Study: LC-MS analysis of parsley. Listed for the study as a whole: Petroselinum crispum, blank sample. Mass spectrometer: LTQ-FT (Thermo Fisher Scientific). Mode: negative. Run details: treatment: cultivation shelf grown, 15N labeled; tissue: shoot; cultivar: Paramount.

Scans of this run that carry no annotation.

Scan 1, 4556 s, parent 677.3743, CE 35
> 635.2817  1.00
> 399.2910  0.81
> 397.1236  0.63
> 398.2087  0.54
> 623.5384  0.26
> 416.2845  0.24
> 415.1642  0.22
> 417.3387  0.21
> 633.4649  0.14
> 625.4523  0.12
> 584.1139  0.09
> 235.1316  0.08
> 287.2260  0.08
> 661.1484  0.08
> 466.2188  0.07
> 236.1591  0.07
> 561.0341  0.07
> 661.8736  0.06

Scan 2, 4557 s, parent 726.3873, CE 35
> 679.3292  1.00
> 680.1824  0.88
> 698.0585  0.17
> 708.7222  0.14
> 637.8906  0.13
> 682.2785  0.12
> 658.2271  0.11
> 489.7126  0.11
> 399.2784  0.11
> 590.3555  0.11
> 632.5295  0.09
> 342.0146  0.09
> 677.9819  0.08
> 655.0754  0.06
> 707.3723  0.06
> 367.0063  0.06
> 361.3127  0.06
> 613.5131  0.05

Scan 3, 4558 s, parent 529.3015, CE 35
> 483.1351  1.00
> 443.0347  0.72
> 511.3864  0.56
> 275.2184  0.52
> 207.0744  0.43
> 257.2193  0.28
> 293.1440  0.26
> 381.0917  0.21
> 464.2440  0.15
> 339.0224  0.15
> 281.0557  0.15
> 493.9710  0.13
> 485.7267  0.12
> 484.0435  0.11
> 415.1899  0.09
> 509.3149  0.08
> 349.3087  0.08
> 347.3127  0.08

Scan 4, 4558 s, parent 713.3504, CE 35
> 397.2345  1.00
> 678.4808  0.42
> 415.2723  0.36
> 677.3368  0.25
> 398.1514  0.23
> 697.6174  0.13
> 416.3654  0.10
> 679.4976  0.08
> 669.2834  0.07
> 541.9390  0.05
> 641.4844  0.05
> 466.2227  0.04
> 616.7214  0.04
> 576.2999  0.04
> 428.3570  0.04
> 655.7373  0.04
> 538.5569  0.04
> 417.3467  0.04

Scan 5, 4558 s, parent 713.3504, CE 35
> 397.2226  1.00
> 398.3046  0.48
> 678.3889  0.48
> 677.3892  0.28
> 506.4620  0.26
> 415.1820  0.24
> 208.1608  0.11
> 416.4337  0.10
> 623.4332  0.09
> 304.9112  0.08
> 695.7178  0.07
> 280.2429  0.07
> 246.0291  0.07
> 651.4858  0.06
> 460.8857  0.06
> 670.1201  0.06
> 307.1371  0.05
> 520.3648  0.05

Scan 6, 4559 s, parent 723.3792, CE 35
> 677.2962  1.00
> 397.2404  0.13

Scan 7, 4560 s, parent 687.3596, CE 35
> 623.4560  1.00
> 641.3953  0.96
> 651.1819  0.64
> 279.3271  0.53
> 558.9125  0.50
> 602.8917  0.48
> 476.5460  0.48
> 669.2784  0.47
> 642.0775  0.46
> 525.5418  0.39
> 544.4006  0.39
> 669.9989  0.37
> 627.2719  0.34
> 431.8210  0.32
> 619.6774  0.31
> 524.5950  0.29
> 530.4169  0.28
> 520.9773  0.26

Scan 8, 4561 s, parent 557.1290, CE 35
> 513.1762  1.00
> 471.1393  0.08
> 539.3253  0.07

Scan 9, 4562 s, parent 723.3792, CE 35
> 677.2490  1.00
> 397.1591  0.12

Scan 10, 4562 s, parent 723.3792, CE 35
> 677.2419  1.00
> 678.3727  0.65
> 397.2457  0.09
> 705.9172  0.08
> 367.4005  0.06
> 398.3146  0.05
> 395.8958  0.04
> 415.2790  0.04
> 648.3032  0.03

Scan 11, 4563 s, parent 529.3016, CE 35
> 206.9621  1.00
> 483.0961  0.67
> 443.1465  0.57
> 293.2668  0.39
> 511.4483  0.25
> 269.0413  0.22
> 345.3323  0.16
> 509.0649  0.15
> 443.8218  0.15
> 313.2572  0.13
> 494.5934  0.13
> 515.4028  0.13
> 484.9549  0.11
> 327.0851  0.09
> 469.1079  0.09
> 195.0949  0.08
> 319.3318  0.07
> 409.0201  0.07

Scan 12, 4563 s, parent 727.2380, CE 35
> 501.1862  1.00
> 551.2979  0.69
> 680.3223  0.59
> 395.1866  0.25
> 339.2043  0.19
> 503.3176  0.16
> 537.4837  0.16
> 519.2446  0.15
> 711.2415  0.14
> 368.2091  0.13
> 683.4274  0.11
> 682.6864  0.10
> 515.4452  0.10
> 265.2574  0.09
> 695.3885  0.09
> 353.1490  0.09
> 708.4595  0.08
> 382.2831  0.08

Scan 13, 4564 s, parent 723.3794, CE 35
> 677.2283  1.00
> 397.1870  0.09

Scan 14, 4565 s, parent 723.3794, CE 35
> 677.2513  1.00
> 678.3747  0.25
> 397.2685  0.06
> 706.5501  0.04

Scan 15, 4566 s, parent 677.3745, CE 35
> 397.1616  1.00
> 415.3092  0.41
> 305.1998  0.09
> 287.0433  0.08
> 623.5514  0.07
> 285.2509  0.04
> 659.1246  0.04

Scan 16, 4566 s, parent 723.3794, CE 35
> 679.3998  1.00
> 678.4128  0.33
> 367.2468  0.27
> 681.2549  0.19
> 519.2665  0.11
> 313.1127  0.08
> 707.5461  0.08
> 411.1297  0.08
> 641.1200  0.06
> 703.0387  0.06
> 637.2745  0.06
> 549.5553  0.05
> 459.3188  0.05
> 687.0874  0.05
> 705.8605  0.05
> 475.5476  0.05
> 340.8588  0.05
> 603.2059  0.05

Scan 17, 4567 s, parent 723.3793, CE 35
> 678.3057  1.00
> 677.2862  0.61
> 706.6019  0.07
> 705.4672  0.06
> 398.3483  0.05
> 512.2374  0.04
> 366.2566  0.04
> 650.6133  0.04
> 415.1859  0.03
> 397.4681  0.03
> 642.2415  0.03

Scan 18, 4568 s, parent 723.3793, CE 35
> 679.2781  1.00
> 678.2803  0.86
> 367.1097  0.24
> 681.1932  0.17
> 689.5363  0.15
> 398.1705  0.13
> 411.3841  0.10
> 660.0201  0.09
> 707.3951  0.08
> 697.1795  0.08
> 321.2868  0.08
> 706.7764  0.07
> 337.3081  0.06
> 519.3324  0.06
> 313.1979  0.06
> 368.4073  0.06
> 429.6563  0.06
> 380.9360  0.06

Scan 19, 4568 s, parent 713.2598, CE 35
> 537.3570  1.00
> 505.3105  0.75
> 519.3599  0.26
> 369.2949  0.24
> 538.5115  0.14
> 207.2644  0.09
> 523.4180  0.08
> 383.2338  0.07
> 698.4050  0.07
> 311.2206  0.04
> 343.2285  0.04
> 506.2358  0.04

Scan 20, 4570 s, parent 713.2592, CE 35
> 537.3849  1.00
> 505.2606  0.92
> 519.3741  0.35
> 369.3312  0.19
> 698.2093  0.10
> 383.2530  0.10
> 523.2708  0.07
> 311.2848  0.05
> 504.0632  0.05
> 694.9240  0.04
> 297.1920  0.03

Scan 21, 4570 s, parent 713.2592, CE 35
> 537.3516  1.00
> 505.2316  0.89
> 538.2867  0.43
> 506.3760  0.35
> 369.1744  0.28
> 519.3484  0.27
> 698.3318  0.14
> 523.3182  0.13
> 520.2650  0.10
> 699.3651  0.09
> 297.0988  0.07
> 383.3336  0.06
> 311.2583  0.06
> 490.2056  0.05
> 342.8985  0.05
> 551.3947  0.04
> 524.3454  0.04
> 370.2332  0.03

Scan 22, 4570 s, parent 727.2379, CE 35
> 551.2578  1.00
> 501.2018  0.97
> 680.1282  0.45
> 683.1529  0.40
> 537.1815  0.28
> 709.4534  0.26
> 395.3433  0.24
> 251.0975  0.20
> 457.5271  0.18
> 389.4312  0.16
> 367.1703  0.15
> 489.3506  0.15
> 519.4041  0.13
> 515.3073  0.13
> 595.3038  0.12
> 353.2032  0.10
> 711.3398  0.10
> 527.6483  0.10

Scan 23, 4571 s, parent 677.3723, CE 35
> 397.2549  1.00
> 415.2939  0.26
> 659.2587  0.19
> 633.1941  0.17
> 345.1641  0.13
> 641.5034  0.11
> 623.6467  0.09
> 389.1044  0.08
> 660.1674  0.05
> 469.1520  0.04
> 416.3257  0.04
> 630.8687  0.04
> 305.0380  0.03
> 583.3398  0.03
> 613.1392  0.03

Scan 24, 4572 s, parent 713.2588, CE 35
> 537.3365  1.00
> 505.3093  0.78
> 519.3195  0.23
> 369.2309  0.16
> 523.2704  0.09
> 698.3943  0.08
> 311.2579  0.06
> 383.2974  0.05
> 506.2425  0.03
> 297.2137  0.03

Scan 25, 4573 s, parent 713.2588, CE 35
> 537.3471  1.00
> 505.3166  0.85
> 538.3575  0.38
> 506.3634  0.30
> 519.2937  0.19
> 369.2692  0.17
> 698.3408  0.11
> 523.3110  0.10
> 520.4506  0.10
> 699.3580  0.06
> 524.4499  0.05
> 383.2108  0.05
> 343.3086  0.04
> 370.4199  0.04
> 504.4329  0.04
> 297.2241  0.04
> 311.1331  0.03
> 551.4067  0.03

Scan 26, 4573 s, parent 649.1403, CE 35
> 605.2324  1.00
> 631.1072  0.16
> 339.2418  0.06
> 631.8804  0.04
> 617.1497  0.03
> 482.0034  0.03

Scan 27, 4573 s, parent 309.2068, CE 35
> 291.2425  1.00
> 223.2401  0.15
> 251.2450  0.14
> 171.0771  0.13
> 273.2144  0.07
> 225.1424  0.06
> 209.1461  0.06
> 201.1395  0.05
> 265.1844  0.04
> 229.1355  0.04
> 197.0829  0.04
> 233.1893  0.03
> 185.1871  0.03

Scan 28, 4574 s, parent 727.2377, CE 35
> 501.2947  1.00
> 551.1584  0.79
> 709.1337  0.36
> 395.1182  0.23
> 556.8628  0.22
> 680.1825  0.22
> 353.2404  0.13
> 530.7961  0.11
> 514.9843  0.10
> 682.7145  0.10
> 371.0654  0.10
> 564.6754  0.09
> 537.1689  0.09
> 709.8547  0.09
> 419.3098  0.09
> 701.0687  0.08
> 237.9620  0.08
> 683.3659  0.08

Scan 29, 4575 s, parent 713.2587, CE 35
> 537.3181  1.00
> 505.2380  0.87
> 538.3508  0.29
> 506.3789  0.26
> 519.2717  0.23
> 369.2363  0.20
> 698.3642  0.09
> 523.2413  0.09
> 520.3931  0.07
> 383.1592  0.06
> 311.1637  0.04
> 551.3314  0.04

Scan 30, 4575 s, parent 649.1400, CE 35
> 605.2015  1.00
> 631.4587  0.04
> 630.6285  0.04
> 617.4649  0.04
> 499.3424  0.03
> 591.6961  0.03

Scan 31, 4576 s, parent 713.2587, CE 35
> 538.3557  1.00
> 506.2873  0.78
> 505.2723  0.33
> 537.3270  0.25
> 520.3879  0.23
> 539.4937  0.21
> 507.3427  0.19
> 369.3010  0.15
> 370.2612  0.14
> 519.3538  0.10
> 699.3300  0.08
> 524.3369  0.07
> 523.4874  0.05
> 384.3581  0.05
> 521.3834  0.04
> 311.3152  0.04
> 504.4365  0.03
> 297.3274  0.03

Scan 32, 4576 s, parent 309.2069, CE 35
> 291.2266  1.00
> 171.1165  0.25
> 251.2615  0.14
> 273.2614  0.12
> 223.2472  0.08
> 201.0567  0.08
> 209.1044  0.06
> 229.2070  0.04
> 225.1547  0.03
> 185.1378  0.03

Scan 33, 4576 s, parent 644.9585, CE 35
> 581.1082  1.00

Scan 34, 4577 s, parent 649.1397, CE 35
> 605.2505  1.00
> 630.5832  0.13
> 621.8412  0.11
> 631.2723  0.04
> 603.0551  0.03

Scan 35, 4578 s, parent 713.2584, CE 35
> 538.3688  1.00
> 506.3111  0.82
> 505.3331  0.33
> 537.3472  0.32
> 539.4108  0.29
> 507.3868  0.21
> 520.2957  0.17
> 369.2845  0.12
> 519.2980  0.12
> 370.2878  0.09
> 699.4302  0.08
> 521.3454  0.08
> 524.4422  0.07
> 523.2397  0.05
> 371.3978  0.04
> 311.2789  0.04
> 384.2726  0.03
> 552.2172  0.03

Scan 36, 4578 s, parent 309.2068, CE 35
> 291.2376  1.00
> 171.0768  0.36
> 273.2875  0.14
> 201.1805  0.13
> 251.2867  0.12
> 223.2430  0.06
> 209.0509  0.06
> 136.9986  0.04
> 213.2393  0.04
> 225.2012  0.04
> 185.1343  0.04
> 229.2886  0.03

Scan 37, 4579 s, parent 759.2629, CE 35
> 741.2894  1.00
> 712.5351  0.78
> 633.4169  0.49
> 457.2916  0.39
> 647.6440  0.37
> 713.6624  0.36
> 677.1718  0.35
> 614.1844  0.25
> 431.2528  0.19
> 513.0971  0.18
> 658.2087  0.17
> 739.2154  0.16
> 521.3868  0.16
> 307.0271  0.15
> 511.1535  0.14
> 673.2788  0.13
> 661.4352  0.11
> 690.8192  0.10

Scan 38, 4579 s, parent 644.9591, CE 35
> 581.0859  1.00

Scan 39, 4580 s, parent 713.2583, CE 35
> 538.3555  1.00
> 506.2690  0.93
> 537.3488  0.34
> 505.2828  0.33
> 539.3259  0.25
> 520.2564  0.19
> 370.2435  0.17
> 507.3247  0.16
> 369.1183  0.14
> 699.2964  0.14
> 524.2949  0.10
> 521.2903  0.10
> 519.3141  0.09
> 552.4300  0.06
> 371.1808  0.05
> 384.2990  0.05
> 491.2524  0.04
> 312.1600  0.03

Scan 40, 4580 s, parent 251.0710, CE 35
> 223.0654  1.00
> 207.0502  0.63
> 208.0083  0.44
> 233.2126  0.40
> 224.2211  0.26
> 148.9780  0.21
> 222.1255  0.20
> 235.8907  0.19
> 208.9556  0.16
> 215.1349  0.14
> 96.8674  0.13
> 205.9490  0.13
> 195.2378  0.11
> 202.9956  0.10
> 122.0284  0.08
> 179.1181  0.07
> 174.1955  0.06
> 235.1000  0.06

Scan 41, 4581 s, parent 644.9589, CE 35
> 581.0686  1.00
> 601.0023  0.04

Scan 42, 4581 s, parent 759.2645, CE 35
> 713.4490  1.00
> 741.4406  0.81
> 712.2674  0.65
> 740.8155  0.41
> 428.2491  0.41
> 709.1357  0.37
> 388.1082  0.30
> 675.6977  0.27
> 633.6894  0.25
> 451.1976  0.25
> 347.1483  0.24
> 573.0945  0.22
> 735.9061  0.17
> 419.4624  0.17
> 742.2635  0.16
> 645.3326  0.16
> 661.1997  0.11
> 359.2267  0.09

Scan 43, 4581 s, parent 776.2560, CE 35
> 729.5303  1.00
> 730.6273  0.25
> 758.6507  0.19
> 757.7236  0.13
> 478.7831  0.11
> 545.6429  0.09
> 465.3583  0.08
> 370.1141  0.07
> 708.1375  0.06
> 744.1353  0.05
> 754.1547  0.05
> 688.2450  0.04
> 446.2382  0.04
> 445.1504  0.04
> 722.2358  0.04
> 463.3565  0.04
> 703.5348  0.04
> 481.5442  0.04

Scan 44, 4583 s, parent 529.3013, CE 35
> 483.0645  1.00
> 343.1011  0.56
> 207.0915  0.40
> 257.2560  0.31
> 443.1384  0.27
> 511.4547  0.22
> 465.2137  0.19
> 293.2310  0.13
> 371.2549  0.12
> 509.0882  0.09
> 491.1577  0.08
> 399.2443  0.08
> 457.5215  0.06
> 344.1203  0.06
> 449.5177  0.06
> 485.2836  0.06
> 331.1853  0.06
> 494.1274  0.06

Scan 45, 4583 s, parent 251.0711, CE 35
> 207.1796  1.00
> 233.2217  0.59
> 222.1308  0.50
> 223.0262  0.41
> 209.2409  0.33
> 207.9940  0.31
> 206.0562  0.26
> 176.8829  0.18
> 149.0288  0.18
> 195.0700  0.11
> 123.0835  0.10
> 167.0248  0.10
> 220.2440  0.10
> 117.1494  0.07
> 179.0499  0.06
> 221.1468  0.06
> 139.0791  0.05
> 157.0437  0.05

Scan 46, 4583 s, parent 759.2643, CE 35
> 741.2264  1.00
> 712.7283  0.56
> 715.6093  0.47
> 633.4864  0.46
> 468.9799  0.31
> 713.8332  0.29
> 671.3760  0.21
> 607.1393  0.20
> 670.5541  0.15
> 487.5319  0.15
> 730.6870  0.14
> 669.5256  0.14
> 655.8080  0.14
> 632.1053  0.11
> 629.0831  0.10
> 478.3952  0.10
> 291.0371  0.10
> 675.4857  0.09

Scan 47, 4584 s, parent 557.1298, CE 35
> 513.2471  1.00
> 477.3838  0.04
> 511.3734  0.04
> 539.3123  0.03

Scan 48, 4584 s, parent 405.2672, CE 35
> 359.2097  1.00
> 341.3564  0.26
> 387.2511  0.18
> 361.3436  0.03

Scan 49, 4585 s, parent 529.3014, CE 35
> 483.1707  1.00
> 207.1574  0.48
> 443.0264  0.41
> 511.3229  0.27
> 494.4736  0.22
> 291.3061  0.17
> 464.7266  0.17
> 343.1204  0.16
> 293.1900  0.15
> 257.2444  0.09
> 280.9547  0.09
> 502.0966  0.09
> 479.4025  0.08
> 499.3983  0.07
> 421.0217  0.06
> 493.2438  0.06
> 324.2473  0.06
> 509.3300  0.06

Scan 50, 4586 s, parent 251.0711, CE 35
> 233.2481  1.00
> 223.2060  0.55
> 207.0930  0.44
> 208.0256  0.41
> 209.1788  0.37
> 206.0806  0.27
> 235.2169  0.22
> 221.9713  0.20
> 161.0368  0.19
> 179.1079  0.18
> 205.1384  0.14
> 163.1197  0.11
> 194.9556  0.09
> 224.1235  0.08
> 214.8739  0.07
> 149.0121  0.07
> 157.1210  0.07
> 233.9897  0.07

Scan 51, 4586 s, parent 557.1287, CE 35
> 513.1948  1.00
> 511.2878  0.05
> 349.4323  0.04
> 353.2057  0.03
> 527.4982  0.03

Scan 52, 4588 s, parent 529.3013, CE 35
> 483.2350  1.00
> 343.0632  0.99
> 207.1073  0.85
> 257.2574  0.84
> 275.3265  0.46
> 327.2205  0.33
> 442.7260  0.33
> 485.1818  0.33
> 511.0397  0.26
> 360.0948  0.24
> 446.0075  0.22
> 293.0060  0.20
> 445.3699  0.15
> 440.0905  0.12
> 281.2336  0.12
> 357.9484  0.11
> 344.0641  0.11
> 499.6843  0.09

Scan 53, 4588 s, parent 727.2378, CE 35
> 501.2202  1.00
> 551.2728  0.77
> 502.4128  0.62
> 552.3482  0.61
> 519.1547  0.33
> 341.0978  0.33
> 395.2287  0.22
> 296.2300  0.19
> 537.2943  0.18
> 709.6833  0.18
> 515.3876  0.16
> 643.3178  0.14
> 340.3062  0.14
> 682.1545  0.13
> 353.2634  0.12
> 710.5074  0.12
> 503.3182  0.12
> 410.2070  0.11

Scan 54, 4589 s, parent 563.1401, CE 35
> 269.0670  1.00
> 431.2117  0.15
> 503.4537  0.13
> 443.2266  0.04
> 311.0642  0.04

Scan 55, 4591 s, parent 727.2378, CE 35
> 501.2289  1.00
> 551.2624  0.92
> 502.3011  0.78
> 552.3483  0.63
> 709.3016  0.47
> 537.4078  0.29
> 371.2399  0.24
> 683.5808  0.24
> 533.3958  0.24
> 395.2081  0.22
> 341.2435  0.21
> 684.5611  0.15
> 351.3381  0.14
> 519.2494  0.12
> 515.4295  0.11
> 644.1817  0.11
> 489.3602  0.10
> 520.0719  0.08

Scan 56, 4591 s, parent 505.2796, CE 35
> 431.3329  1.00
> 413.3246  0.64
> 145.0162  0.05
> 459.1741  0.04

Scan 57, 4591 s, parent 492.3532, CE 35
> 255.3230  1.00
> 446.3006  0.55
> 456.3247  0.46
> 454.2014  0.20
> 457.2368  0.10
> 475.2728  0.06
> 473.8061  0.04
> 235.9521  0.03

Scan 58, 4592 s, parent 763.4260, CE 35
> 483.5173  1.00
> 551.4238  0.53
> 569.5720  0.46
> 537.5286  0.45
> 549.3719  0.45
> 455.4956  0.43
> 595.2957  0.25
> 701.6536  0.19
> 571.4146  0.14
> 745.1478  0.14
> 523.5437  0.12
> 719.9293  0.10
> 695.6064  0.09
> 613.4990  0.09
> 359.1896  0.08
> 533.5915  0.07
> 585.2452  0.07
> 662.9464  0.07

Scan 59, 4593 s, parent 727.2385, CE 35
> 501.2617  1.00
> 551.3389  0.98
> 519.3248  0.21
> 709.2975  0.20
> 537.3182  0.18
> 367.1556  0.14
> 353.1939  0.12
> 682.7820  0.11
> 395.0379  0.11
> 515.2084  0.10
> 503.1633  0.10
> 371.3062  0.09
> 590.3010  0.09
> 683.5003  0.09
> 339.0806  0.09
> 309.0418  0.09
> 366.3842  0.08
> 385.1077  0.07

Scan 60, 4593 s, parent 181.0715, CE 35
> 163.0023  1.00
> 118.9647  0.39
> 100.9187  0.39
> 88.8732  0.33
> 130.9210  0.13
> 112.9752  0.12
> 148.9258  0.10
> 142.9235  0.10
> 160.9739  0.08
> 70.9254  0.05
> 58.9763  0.05
> 114.9600  0.03
